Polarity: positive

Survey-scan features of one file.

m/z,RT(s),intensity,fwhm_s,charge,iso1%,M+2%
806.508,945,5.4e1,3,-,-,-
977.582,945,5.4e1,11,1,72,-
618.426,945,4.6e1,3,-,-,-
839.499,945,4.6e1,5,-,-,-
640.287,945,4.3e1,2,-,-,-
614.479,945,3.9e1,7,-,-,-
970.610,945,6.4e1,6,-,-,-
405.242,945,6.1e1,13,1,31,-
391.278,945,5.1e1,9,-,-,-
715.471,945,5.0e1,4,-,-,-
767.481,945,4.6e1,4,-,-,-
262.249,945,3.8e1,7,-,-,-
261.220,945,3.7e1,6,-,-,-
780.529,946,1.6e2,15,-,-,-
471.245,946,7.3e1,3,-,-,-
727.493,946,6.8e1,6,-,-,-
766.468,946,5.9e1,5,-,-,-
679.369,946,4.4e1,4,-,-,-
249.183,946,4.1e1,4,-,-,-
729.451,946,1.2e2,17,-,-,-
781.514,946,1.1e2,4,-,-,-
740.529,946,7.4e1,6,-,-,-
573.477,946,4.8e1,10,-,-,-
779.531,946,4.7e1,4,-,-,-
705.431,946,4.0e1,4,-,-,-
807.532,946,3.5e1,4,-,-,-
571.477,947,1.7e2,14,-,-,-
801.458,947,8.4e1,4,-,-,-
578.276,947,6.2e1,5,-,-,-
613.475,947,6.0e1,7,-,-,-
764.502,947,4.0e1,5,-,-,-
964.620,947,3.4e1,12,-,-,-
607.300,947,8.0e1,13,-,-,-
431.256,947,7.4e1,11,-,-,-
748.479,947,6.6e1,10,-,-,-
719.415,947,6.5e1,8,-,-,-
577.280,947,5.8e1,6,-,-,-
746.481,947,5.2e1,7,-,-,-
708.440,947,4.5e1,4,-,-,-
733.473,947,4.2e1,5,-,-,-
963.601,947,3.9e1,5,-,-,-
570.505,948,1.5e2,12,-,-,-
803.465,948,1.3e2,8,-,-,-
724.494,948,7.4e1,5,-,-,-
779.541,948,5.4e1,4,-,-,-
769.540,948,5.0e1,6,-,-,-
759.570,948,4.7e1,5,-,-,-
833.518,948,3.6e1,5,-,-,-
789.496,948,1.0e2,5,-,-,-
765.461,948,8.4e1,12,-,-,-
755.500,948,6.7e1,7,-,-,-
805.492,948,5.7e1,3,-,-,-
589.485,948,5.2e1,4,-,-,-
672.427,948,5.0e1,5,-,-,-
143.960,948,4.8e1,11,-,-,-
115.964,948,4.2e1,9,-,-,-
852.592,948,3.9e1,4,-,-,-
848.508,948,3.8e1,5,-,-,-
743.455,949,9.1e1,4,1,64,-
609.446,949,8.2e1,5,-,-,-
577.287,949,8.0e1,6,-,-,-
771.507,949,7.8e1,5,-,-,-
627.460,949,5.6e1,5,-,-,-
649.412,949,5.3e1,5,-,-,-
530.388,949,4.3e1,8,-,-,-
593.276,949,3.5e1,6,-,-,-
758.554,950,1.4e2,14,-,-,-
798.495,950,9.3e1,4,-,-,-
791.515,950,5.2e1,7,-,-,-
673.425,950,4.7e1,8,-,-,-
727.509,950,4.0e1,4,-,-,-
629.469,950,3.8e1,4,-,-,-
188.961,950,3.5e1,13,-,-,-
190.961,950,3.5e1,12,-,-,-
730.494,950,1.7e2,32,-,-,-
529.392,950,1.2e2,5,-,-,-
778.526,950,9.0e1,15,-,-,-
691.462,950,7.1e1,8,-,-,-
596.476,950,5.0e1,29,-,-,-
616.402,950,4.6e1,7,-,-,-
673.436,950,4.4e1,4,-,-,-
634.413,950,4.0e1,10,-,-,-
837.488,950,3.5e1,4,-,-,-
690.470,951,1.3e2,13,-,-,-
763.464,951,8.5e1,5,-,-,-
754.507,951,7.8e1,5,-,-,-
445.233,951,5.4e1,8,-,-,-
584.430,951,5.1e1,8,-,-,-
675.425,951,4.2e1,8,-,-,-
665.395,951,4.1e1,4,-,-,-
764.477,951,6.3e1,5,-,-,-
963.614,951,5.5e1,6,-,-,-
871.524,951,3.9e1,4,-,-,-
643.261,951,3.9e1,3,-,-,-
601.436,952,8.9e1,3,-,-,-
311.257,952,6.4e1,8,-,-,-
471.247,952,5.6e1,4,-,-,-
663.377,952,5.5e1,9,-,-,-
676.454,952,3.6e1,5,-,-,-
827.502,952,1.7e2,5,1,54,-
554.517,952,1.4e2,6,1,46,-
768.552,952,8.6e1,4,-,-,-
584.443,952,5.6e1,4,-,-,-
363.253,952,3.8e1,7,-,-,-
625.444,952,3.6e1,4,-,-,-
738.547,953,1.3e2,9,-,-,-
583.431,953,1.3e2,8,-,-,-
801.453,953,9.5e1,7,-,-,-
761.438,953,5.3e1,3,-,-,-
843.473,953,5.1e1,6,-,-,-
839.490,953,3.6e1,4,-,-,-
554.512,954,1.2e2,9,1,53,-
721.432,954,5.0e1,5,-,-,-
391.282,954,4.1e1,3,-,-,-
690.466,954,1.0e2,21,-,-,-
585.435,954,7.9e1,9,-,-,-
724.481,954,5.6e1,10,-,-,-
550.629,954,5.0e1,5,-,-,-
283.264,954,3.8e1,4,-,-,-
761.429,954,3.6e1,3,-,-,-
747.458,955,1.2e2,5,-,-,-
897.440,955,3.5e1,6,-,-,-
808.558,955,1.7e2,6,1,57,30
669.259,955,1.5e2,5,1,49,-
787.474,955,1.5e2,7,1,52,-
755.510,955,1.2e2,6,-,-,-
653.263,955,1.1e2,5,-,-,-
685.248,955,6.8e1,4,-,-,-
775.531,955,5.4e1,6,-,-,-
836.583,955,5.3e1,6,-,-,-
505.349,955,5.1e1,5,-,-,-
726.487,955,5.0e1,6,-,-,-
489.354,955,4.7e1,11,1,50,-
636.260,956,9.4e1,5,-,-,-
689.426,956,5.7e1,2,-,-,-
505.360,956,4.8e1,6,-,-,-
598.494,956,3.8e1,9,-,-,-
783.555,956,9.7e1,5,-,-,-
631.394,956,9.2e1,7,-,-,-
742.483,956,7.0e1,4,-,-,-
821.475,956,6.2e1,5,-,-,-
647.395,956,6.1e1,7,-,-,-
567.400,956,5.5e1,4,-,-,-
313.272,956,4.7e1,4,-,-,-
569.419,956,4.4e1,8,-,-,-
635.248,956,4.2e1,4,-,-,-
963.603,956,4.1e1,3,-,-,-
704.409,956,4.0e1,5,-,-,-
650.434,957,1.6e2,16,-,-,-
285.296,957,6.9e1,4,-,-,-
149.023,957,6.4e1,23,-,-,-
352.319,957,5.8e1,7,-,-,-
343.224,957,5.8e1,4,-,-,-
144.982,957,5.7e1,37,-,-,-
655.270,957,5.5e1,4,-,-,-
720.449,957,5.2e1,10,-,-,-
667.425,957,5.0e1,8,-,-,-
705.428,957,4.0e1,10,-,-,-
574.485,957,3.7e1,2,-,-,-
317.210,957,1.6e2,6,-,-,-
615.411,957,1.4e2,7,-,-,-
435.286,957,1.4e2,5,-,-,-
616.409,957,1.1e2,5,-,-,-
315.192,957,6.9e1,4,-,-,-
399.256,957,5.2e1,4,-,-,-
221.152,957,4.8e1,3,-,-,-
688.419,957,4.6e1,3,-,-,-
282.278,957,4.1e1,10,-,-,-
679.396,957,3.8e1,6,-,-,-
687.269,957,3.6e1,5,-,-,-
383.255,958,1.7e2,6,-,-,-
451.284,958,1.4e2,6,1,39,-
316.203,958,9.8e1,6,-,-,-
671.276,958,6.4e1,7,-,-,-
436.295,958,5.5e1,4,-,-,-
291.195,958,4.5e1,6,-,-,-
832.491,958,4.3e1,7,-,-,-
383.259,958,1.6e2,5,-,-,-
649.412,958,1.3e2,6,-,-,-
665.405,958,9.7e1,6,-,-,-
381.238,958,9.3e1,4,-,-,-
163.111,958,4.3e1,4,-,-,-
385.239,958,4.0e1,5,-,-,-
479.276,958,3.6e1,6,-,-,-
608.295,958,3.6e1,10,-,-,-
615.401,959,1.4e2,7,-,-,-
573.486,959,1.1e2,15,1,35,-
632.401,959,7.0e1,9,-,-,-
335.257,959,6.3e1,14,-,-,-
677.382,959,6.3e1,6,-,-,-
681.399,959,6.2e1,7,-,-,-
661.414,959,6.1e1,6,-,-,-
662.425,959,4.9e1,6,-,-,-
648.423,959,4.3e1,8,-,-,-
338.341,959,4.1e1,6,-,-,-
469.287,959,3.6e1,4,-,-,-
953.561,959,1.5e2,12,1,60,-
645.272,959,1.2e2,6,1,41,-
391.280,959,5.1e1,16,-,-,-
237.148,959,5.0e1,5,-,-,-
572.470,959,4.4e1,4,-,-,-
507.397,959,4.4e1,9,-,-,-
595.467,960,6.7e1,11,-,-,-
190.957,960,3.7e1,13,-,-,-
826.525,960,3.6e1,10,-,-,-
871.508,961,5.3e1,8,-,-,-
229.139,961,4.8e1,9,-,-,-
940.592,961,4.5e1,8,-,-,-
709.470,961,4.4e1,3,-,-,-
860.526,961,3.8e1,9,-,-,-
911.532,961,5.6e1,13,-,-,-
906.565,961,4.8e1,10,1,61,-
338.334,962,4.8e1,4,-,-,-
677.369,962,4.5e1,3,-,-,-
786.465,962,4.5e1,4,-,-,-
827.479,962,1.2e2,6,1,51,34
806.542,962,1.2e2,6,1,63,-
627.462,962,1.1e2,6,-,-,-
426.391,962,9.8e1,7,-,-,-
789.517,962,8.6e1,5,1,54,38
745.427,962,7.0e1,3,-,-,-
628.456,962,6.0e1,5,-,-,-
906.580,962,4.1e1,3,-,-,-
705.390,963,5.1e1,4,-,-,-
102.128,963,9.0e1,54,-,-,-
758.562,964,8.3e1,12,1,38,-
691.474,964,5.2e1,7,-,-,-
102.074,964,5.8e1,7,-,-,-
765.469,965,5.0e1,11,-,-,-
649.422,965,4.5e1,4,-,-,-
229.144,965,4.5e1,3,-,-,-
606.284,965,4.2e1,6,-,-,-
337.267,965,3.5e1,7,-,-,-
623.295,966,8.5e1,2,-,-,-
600.423,966,6.7e1,5,-,-,-
582.403,966,4.2e1,8,-,-,-
674.447,966,3.5e1,8,-,-,-
783.567,966,3.7e1,3,-,-,-
229.141,966,3.6e1,2,-,-,-
711.374,967,1.3e2,5,1,48,-
106.907,967,9.7e1,50,-,-,-
731.475,967,9.4e1,5,-,-,-
383.359,967,8.1e1,13,-,-,-
714.462,967,4.8e1,9,-,-,-
609.442,967,4.5e1,4,-,-,-
188.960,967,3.9e1,12,-,-,-
311.257,967,3.9e1,6,-,-,-
569.413,967,3.7e1,5,-,-,-
108.907,967,9.6e1,59,-,-,-
579.413,967,3.7e1,2,-,-,-
724.491,968,5.9e1,16,-,-,-
559.884,968,4.5e1,8,-,-,-
843.522,968,3.8e1,4,-,-,-
815.526,969,3.7e1,4,-,-,-
529.395,969,3.4e1,5,-,-,-
613.459,969,4.5e1,3,-,-,-
405.239,969,3.8e1,6,-,-,-
729.461,970,6.5e1,3,-,-,-
425.375,970,4.9e1,4,-,-,-
428.338,970,4.4e1,6,-,-,-
315.196,970,4.3e1,11,-,-,-
649.414,970,3.9e1,5,-,-,-
571.501,970,1.2e2,7,-,-,-
600.416,970,1.1e2,5,-,-,-
383.252,970,5.5e1,7,-,-,-
529.383,970,4.1e1,3,-,-,-
601.427,971,1.4e2,8,-,-,-
653.293,971,5.8e1,6,-,-,-
633.420,971,5.2e1,5,-,-,-
620.259,971,4.9e1,5,-,-,-
381.245,971,4.8e1,7,-,-,-
569.420,971,3.6e1,5,-,-,-
691.462,971,3.5e1,3,-,-,-
617.418,971,9.9e1,6,-,-,-
585.430,971,8.0e1,5,1,43,-
383.365,971,6.1e1,5,1,36,-
535.394,971,5.6e1,5,-,-,-
540.345,971,4.2e1,4,-,-,-
549.298,971,3.7e1,5,-,-,-
567.421,972,7.7e1,4,-,-,-
597.488,972,5.3e1,4,-,-,-
938.582,972,4.7e1,4,-,-,-
583.417,972,9.1e1,6,-,-,-
368.341,972,7.9e1,5,-,-,-
518.335,973,4.1e1,5,2,55,-
695.382,973,9.1e1,3,-,-,-
515.859,973,5.1e1,6,2,76,-
103.957,973,3.9e1,18,-,-,-
229.141,973,3.9e1,4,-,-,-
142.097,973,3.8e1,18,-,-,-
1013.701,973,3.6e1,7,1,75,-
516.354,973,3.5e1,5,-,-,-
738.549,974,1.0e2,4,-,-,-
433.327,974,8.9e1,6,-,-,-
515.854,974,6.5e1,4,2,59,-
932.643,974,5.0e1,2,-,-,-
513.377,974,4.5e1,5,2,53,-
554.515,974,1.2e2,4,-,-,-
717.570,974,1.0e2,5,-,-,-
754.517,974,4.4e1,6,-,-,-
188.958,974,3.5e1,5,-,-,-
969.672,975,6.1e1,5,1,52,-
493.843,975,5.0e1,3,-,-,-
964.710,975,4.6e1,5,-,-,-
920.695,975,3.6e1,9,-,-,-
283.144,976,6.5e1,9,-,-,-
749.162,976,5.2e1,2,-,-,-
273.127,976,4.9e1,6,-,-,-
1249.560,976,3.6e1,5,-,-,-
1279.567,977,9.7e1,6,1,82,46
257.128,977,8.6e1,3,-,-,-
925.650,977,5.9e1,6,-,-,-
1277.551,977,4.7e1,5,-,-,-
615.446,977,4.0e1,4,-,-,-
703.280,977,1.0e2,3,-,-,-
613.460,977,8.9e1,4,-,-,-
751.166,977,7.7e1,6,-,-,-
612.949,977,7.3e1,6,-,-,-
1251.530,977,7.3e1,5,1,93,-
389.136,977,7.2e1,6,-,-,-
726.299,977,6.6e1,3,-,-,-
1319.519,977,6.0e1,4,-,-,-
1243.554,977,4.7e1,5,-,-,-
611.374,978,1.5e2,4,-,-,-
681.309,978,1.5e2,5,-,-,-
711.283,978,1.1e2,7,-,-,-
744.292,978,7.3e1,6,-,-,-
627.285,978,6.2e1,8,-,-,-
661.266,978,5.4e1,3,-,-,-
317.152,978,3.9e1,5,-,-,-
1245.564,978,1.6e2,7,1,74,-
662.298,978,1.5e2,6,-,-,-
699.289,978,1.4e2,6,-,-,-
714.309,978,1.4e2,7,-,-,-
728.294,978,1.3e2,6,1,66,47
706.286,978,9.7e1,8,-,-,-
677.267,978,9.3e1,7,-,-,-
715.295,978,7.8e1,4,-,-,-
613.950,978,6.6e1,6,2,99,-
723.287,978,5.6e1,9,-,-,-
613.069,978,4.5e1,4,-,-,-
676.301,978,4.4e1,6,-,-,-
1819.868,978,3.6e1,4,1,114,-
926.639,978,3.6e1,3,-,-,-
506.187,978,3.5e1,4,-,-,-
612.551,979,1.7e2,7,-,-,-
710.296,979,1.4e2,5,-,-,-
1261.569,979,1.3e2,7,1,87,62
682.317,979,1.2e2,6,-,-,-
717.292,979,1.1e2,3,1,49,43
1227.555,979,1.0e2,7,1,86,-
715.196,979,7.3e1,7,-,-,-
881.623,979,6.6e1,6,-,-,-
1244.565,979,5.2e1,3,-,-,-
660.277,979,4.9e1,8,-,-,-
751.288,979,4.7e1,4,-,-,-
897.593,979,4.7e1,4,1,40,-
1218.042,979,4.6e1,3,-,-,-
1278.568,979,3.9e1,5,-,-,-
1321.480,979,3.7e1,6,-,-,-
666.317,979,1.7e2,6,-,-,-
698.315,979,1.5e2,5,-,-,-
684.280,979,1.3e2,7,-,-,-
595.257,979,1.2e2,8,-,-,-
741.282,979,1.1e2,5,1,63,-
727.288,979,6.5e1,4,-,-,-
692.299,979,6.3e1,4,-,-,-
724.297,979,5.3e1,7,1,59,-
740.290,979,4.9e1,7,-,-,-
1248.571,979,4.9e1,4,-,-,-
320.139,979,3.9e1,8,-,-,-
643.291,980,1.0e2,7,-,-,-
707.290,980,9.0e1,7,1,56,-
670.274,980,8.4e1,10,-,-,-
700.293,980,7.4e1,4,-,-,-
661.273,980,5.2e1,2,-,-,-
1211.554,980,4.8e1,4,-,-,-
733.285,980,4.7e1,4,-,-,-
319.640,980,3.9e1,6,-,-,-
595.081,980,3.5e1,5,-,-,-
721.275,980,8.9e1,7,1,57,-
745.277,980,5.9e1,3,-,-,-
708.305,980,5.2e1,4,-,-,-
731.275,980,5.0e1,4,-,-,-
626.282,981,8.0e1,6,-,-,-
853.574,981,3.9e1,5,-,-,-
717.278,981,9.3e1,3,-,-,-
257.129,981,7.4e1,5,-,-,-
557.421,981,7.0e1,3,1,32,-
837.590,981,6.7e1,6,-,-,-
581.243,981,4.8e1,8,-,-,-
582.252,981,3.7e1,4,-,-,-
876.665,982,8.8e1,5,1,44,-
947.517,982,1.6e2,7,1,55,-
567.444,982,1.2e2,4,1,38,-
307.227,982,7.6e1,4,-,-,-
367.332,982,4.7e1,7,-,-,-
1015.468,982,4.2e1,5,1,71,100
952.604,982,4.1e1,4,-,-,-
838.604,982,3.8e1,5,-,-,-
